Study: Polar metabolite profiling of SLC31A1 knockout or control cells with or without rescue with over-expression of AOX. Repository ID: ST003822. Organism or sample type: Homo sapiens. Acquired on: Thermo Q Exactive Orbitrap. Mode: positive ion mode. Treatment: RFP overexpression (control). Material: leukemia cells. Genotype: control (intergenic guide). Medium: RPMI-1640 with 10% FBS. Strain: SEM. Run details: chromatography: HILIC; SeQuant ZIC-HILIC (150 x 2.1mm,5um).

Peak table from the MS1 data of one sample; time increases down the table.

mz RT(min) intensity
141.018 10.73 3.2e5
295.065 10.73 2.9e5
261.060 10.73 2.7e5
426.067 10.73 7.4e4
303.070 10.73 6.4e4
195.029 10.73 5.8e4
425.092 10.73 5.8e4
190.035 10.73 5.3e4
506.112 10.73 4.9e4
291.070 10.73 3.3e4
589.042 10.75 2.3e5
155.034 10.75 1.2e5
160.076 10.75 1.0e5
737.991 10.75 9.3e4
523.129 10.75 8.6e4
182.045 10.75 8.3e4
387.033 10.75 7.8e4
214.091 10.75 7.6e4
567.060 10.75 7.3e4
464.101 10.75 6.9e4
348.091 10.75 6.9e4
180.050 10.75 6.5e4
355.065 10.75 6.2e4
358.133 10.75 5.7e4
398.071 10.75 5.4e4
611.021 10.75 4.2e4
363.091 10.78 2.3e5
286.076 10.78 5.4e4
458.130 10.78 4.5e4
746.094 10.78 4.4e4
627.945 10.78 3.8e4
114.055 10.78 3.5e4
143.082 10.78 3.2e4
529.970 10.80 1.6e5
231.050 10.80 1.1e5
371.314 10.80 3.6e4
133.069 10.80 3.6e4
227.066 10.80 3.2e4
97.028 10.83 2.0e5
570.996 10.83 1.8e5
468.004 10.83 1.1e5
97.027 10.83 9.5e4
391.043 10.83 6.4e4
830.990 10.83 6.3e4
442.964 10.83 6.2e4
346.056 10.83 3.5e4
240.142 10.83 3.2e4
168.123 10.83 3.0e4
292.982 10.83 2.9e4
809.006 10.85 1.2e5
463.107 10.85 1.2e5
448.972 10.85 9.3e4
634.997 10.85 7.0e4
399.103 10.85 7.0e4
218.046 10.85 4.2e4
127.039 10.85 4.2e4
826.034 10.85 4.1e4
400.107 10.85 3.5e4
533.113 10.85 2.6e4
463.071 10.88 3.0e5
381.081 10.88 2.3e5
480.098 10.88 1.0e5
404.059 10.88 6.9e4
464.975 10.88 4.9e4
179.064 10.88 3.4e4
95.060 10.88 2.7e4
485.053 10.91 1.1e5
280.066 10.91 6.5e4
292.066 10.91 6.2e4
434.091 10.91 4.3e4
176.092 10.91 4.2e4
152.057 10.93 1.7e5
386.047 10.93 1.0e5
310.076 10.93 5.7e4
88.039 10.93 3.5e4
446.021 10.93 3.0e4
126.055 10.93 2.6e4
199.033 10.96 1.9e5
303.047 10.96 1.1e5
159.040 10.96 9.4e4
321.081 10.96 4.4e4
599.143 10.96 2.5e4
370.096 10.98 1.1e5
491.043 10.98 5.3e4
394.095 10.98 4.6e4
464.138 10.98 3.4e4
468.999 10.98 2.8e4
554.132 10.98 2.6e4
319.112 11.01 6.9e4
482.996 11.01 4.4e4
475.068 11.03 2.7e5
524.124 11.03 2.2e5
181.008 11.03 2.1e5
333.042 11.03 1.7e5
381.102 11.03 8.6e4
84.064 11.03 3.9e4
425.083 11.03 3.7e4
453.086 11.03 3.5e4
110.060 11.03 3.4e4
128.071 11.03 3.4e4
160.133 11.03 3.3e4
115.050 11.03 3.0e4
429.101 11.03 2.9e4
98.096 11.03 2.8e4
435.075 11.06 1.3e5
375.113 11.06 8.5e4
412.106 11.06 7.6e4
463.088 11.06 5.0e4
386.091 11.06 3.7e4
387.053 11.06 3.6e4
153.018 11.06 3.4e4
175.181 11.06 3.3e4
408.005 11.06 2.7e4
592.171 11.06 2.4e4
193.134 11.06 2.3e4
243.050 11.08 2.9e5
381.042 11.08 2.6e5
388.144 11.08 1.6e5
375.052 11.08 9.0e4
452.102 11.08 8.4e4
503.102 11.08 7.7e4
330.081 11.08 7.2e4
498.145 11.08 6.9e4
299.037 11.08 6.8e4
744.079 11.08 4.9e4
268.967 11.08 3.9e4
372.091 11.08 3.4e4
290.269 11.08 3.3e4
576.119 11.08 3.2e4
445.977 11.08 3.1e4
414.950 11.08 2.8e4
350.155 11.11 1.7e5
403.084 11.11 1.1e5
343.052 11.11 8.4e4
287.087 11.11 5.1e4
363.150 11.11 4.4e4
538.141 11.11 4.3e4
196.982 11.11 3.8e4
212.212 11.11 3.1e4
462.145 11.11 3.0e4
114.055 11.11 2.4e4
379.086 11.14 7.9e4
112.050 11.14 6.7e4
265.055 11.14 6.5e4
457.058 11.14 4.0e4
158.045 11.14 3.5e4
404.080 11.14 3.3e4
136.039 11.14 2.8e4
417.064 11.16 6.4e4
465.085 11.16 4.2e4
131.034 11.16 2.7e4
142.086 11.16 2.5e4
288.071 11.19 8.0e4
473.132 11.19 6.0e4
445.110 11.19 4.5e4
532.131 11.19 4.1e4
463.991 11.19 3.4e4
561.104 11.19 3.2e4
263.087 11.19 3.2e4
73.065 11.19 2.9e4
247.093 11.19 2.7e4
447.988 11.19 2.6e4
426.006 11.21 2.7e5
112.051 11.21 1.1e5
330.028 11.21 8.7e4
418.097 11.21 6.4e4
467.020 11.21 4.3e4
560.123 11.21 3.9e4
542.116 11.21 3.8e4
354.083 11.24 2.6e5
427.098 11.24 8.2e4
505.119 11.24 3.5e4
384.075 11.24 2.8e4
514.120 11.24 2.6e4
353.086 11.26 7.3e4
706.507 11.26 3.9e4
525.089 11.26 3.5e4
126.055 11.26 3.5e4
489.127 11.26 3.0e4
461.091 11.26 2.9e4
516.119 11.26 2.8e4
467.101 11.26 2.7e4
234.077 11.26 2.5e4
359.038 11.29 7.5e4
392.062 11.29 3.9e4
445.058 11.29 2.4e4
303.032 11.31 7.0e4
175.144 11.31 5.3e4
746.095 11.34 1.5e5
291.032 11.34 8.1e4
444.077 11.34 6.5e4
329.047 11.34 5.5e4
425.092 11.34 4.3e4
450.065 11.34 3.9e4
323.060 11.34 3.7e4
432.054 11.34 3.7e4
395.080 11.34 3.2e4
189.040 11.34 2.9e4
477.084 11.37 3.0e5
364.097 11.37 2.1e5
507.097 11.37 1.8e5
645.127 11.37 9.6e4
529.081 11.37 8.3e4
618.069 11.37 7.4e4
521.113 11.37 7.4e4
484.275 11.37 6.3e4
493.059 11.37 4.9e4
316.065 11.37 4.3e4
512.124 11.37 3.8e4
352.123 11.37 3.7e4
356.118 11.37 3.2e4
618.145 11.37 3.2e4
393.065 11.37 3.1e4
397.097 11.37 3.1e4
823.591 11.37 3.0e4
451.049 11.37 2.8e4
184.108 11.37 2.8e4
540.156 11.37 2.5e4
242.642 11.39 2.6e5
328.087 11.39 1.5e5
247.045 11.39 1.5e5
445.096 11.39 8.8e4
706.363 11.39 6.5e4
460.129 11.39 6.4e4
247.056 11.39 6.2e4
374.091 11.39 5.8e4
171.029 11.39 5.7e4
446.094 11.39 4.9e4
383.059 11.39 3.6e4
286.076 11.39 3.1e4
217.034 11.39 2.5e4
443.050 11.42 2.6e5
358.097 11.42 2.0e5
319.076 11.42 1.0e5
706.221 11.42 8.8e4
617.943 11.42 8.5e4
438.095 11.42 8.3e4
323.045 11.42 8.2e4
460.077 11.42 7.0e4
618.194 11.42 6.8e4
225.072 11.42 6.0e4
422.091 11.42 5.2e4
500.161 11.42 4.7e4
386.128 11.42 3.9e4
229.034 11.42 3.9e4
233.027 11.42 3.5e4
706.650 11.42 3.4e4
721.502 11.42 2.9e4
382.096 11.42 2.9e4
103.058 11.42 2.9e4
433.058 11.42 2.6e4
195.025 11.44 3.2e5
486.125 11.44 7.1e4
156.991 11.44 6.4e4
238.038 11.44 5.9e4
200.041 11.44 5.5e4
354.101 11.44 5.4e4
82.014 11.44 4.9e4
207.061 11.44 4.3e4
270.002 11.44 3.9e4
988.310 11.44 3.9e4
310.112 11.44 3.3e4
141.051 11.44 3.0e4
216.050 11.44 2.7e4
481.008 11.44 2.6e4
236.052 11.47 2.2e5
307.076 11.47 1.9e5
363.052 11.47 1.6e5
465.032 11.47 1.3e5
211.019 11.47 1.1e5
165.051 11.47 1.0e5
213.035 11.47 7.4e4
315.067 11.47 7.2e4
617.818 11.47 6.5e4
193.008 11.47 6.3e4
197.023 11.47 5.1e4
207.109 11.47 4.3e4
228.975 11.47 3.8e4
194.030 11.47 3.6e4
137.071 11.47 3.4e4
379.026 11.47 3.2e4
196.025 11.47 3.2e4
607.111 11.47 2.6e4
270.983 11.47 2.5e4
375.000 11.47 2.5e4
366.065 11.49 1.9e5
180.087 11.49 1.6e5
174.998 11.49 1.4e5
705.934 11.49 8.4e4
254.062 11.49 6.5e4
274.041 11.49 4.8e4
286.055 11.49 3.6e4
198.017 11.49 3.5e4
238.049 11.49 3.1e4
98.096 11.49 2.9e4
379.047 11.49 2.9e4
349.016 11.49 2.7e4
359.058 11.52 1.3e5
427.086 11.52 1.3e5
255.009 11.52 8.9e4
409.076 11.52 5.8e4
405.063 11.52 5.4e4
592.170 11.52 3.1e4
203.150 11.54 2.1e5
322.076 11.54 1.8e5
572.143 11.54 4.1e4
500.124 11.54 3.1e4
410.072 11.57 1.9e5
376.086 11.57 1.5e5
433.038 11.57 8.1e4
706.077 11.57 7.4e4
590.087 11.57 6.7e4
117.113 11.57 6.3e4
602.155 11.57 5.2e4
404.117 11.57 5.1e4
705.791 11.57 3.8e4
259.092 11.57 3.6e4
368.080 11.57 2.9e4
423.076 11.57 2.6e4
256.175 11.57 2.3e4
613.154 11.59 1.8e5
495.095 11.59 1.3e5
490.140 11.59 1.0e5
349.075 11.59 7.6e4
823.759 11.59 2.8e4
193.134 11.59 2.5e4
449.089 11.62 1.4e5
454.096 11.62 1.0e5
343.064 11.62 7.2e4
510.144 11.62 3.7e4
616.158 11.62 3.5e4
636.158 11.62 2.6e4
641.145 11.65 3.9e4
333.021 11.65 3.2e4
181.009 11.65 2.9e4
153.066 11.65 2.7e4
159.149 11.65 2.1e4
263.087 11.67 2.3e5
340.122 11.67 1.3e5
164.103 11.67 9.8e4
245.077 11.67 8.1e4
134.966 11.67 3.3e4
186.076 11.67 3.0e4
204.087 11.67 2.7e4
635.103 11.67 2.6e4
156.102 11.67 2.1e4
249.071 11.70 1.4e5
277.055 11.70 9.2e4
142.939 11.70 7.8e4
491.063 11.70 5.2e4
630.147 11.70 4.8e4
97.027 11.70 3.5e4
830.421 11.70 3.4e4
183.965 11.70 3.1e4
211.169 11.70 2.7e4
411.112 11.72 2.6e5
312.092 11.72 2.5e5
486.108 11.72 1.5e5
183.029 11.72 1.1e5
215.081 11.72 3.8e4
475.107 11.72 3.7e4
337.087 11.72 3.0e4
542.116 11.72 2.9e4
279.093 11.72 2.1e4
384.076 11.75 3.1e5
547.972 11.75 1.2e5
507.025 11.75 5.8e4
302.050 11.75 4.9e4
280.066 11.75 4.0e4
716.977 11.75 2.7e4
200.165 11.75 2.4e4
389.031 11.77 1.2e5
532.131 11.77 7.7e4
506.958 11.77 6.6e4
97.028 11.77 4.9e4
370.077 11.77 4.4e4
523.972 11.77 4.4e4
988.108 11.77 3.8e4
539.125 11.77 3.2e4
538.141 11.77 2.4e4
73.065 11.77 2.2e4
466.012 11.80 3.0e5
484.975 11.80 3.0e5
502.002 11.80 2.6e5
409.096 11.80 2.4e5
506.942 11.80 7.9e4
514.120 11.80 4.1e4
412.116 11.80 3.2e4
397.097 11.80 2.9e4
356.081 11.82 2.8e5
152.056 11.82 2.5e5
370.096 11.82 1.2e5
320.060 11.82 7.2e4
830.504 11.82 5.3e4
310.008 11.82 4.8e4
522.009 11.82 4.3e4
175.181 11.82 3.6e4
906.095 11.82 3.0e4
421.096 11.82 3.0e4
621.690 11.82 2.6e4
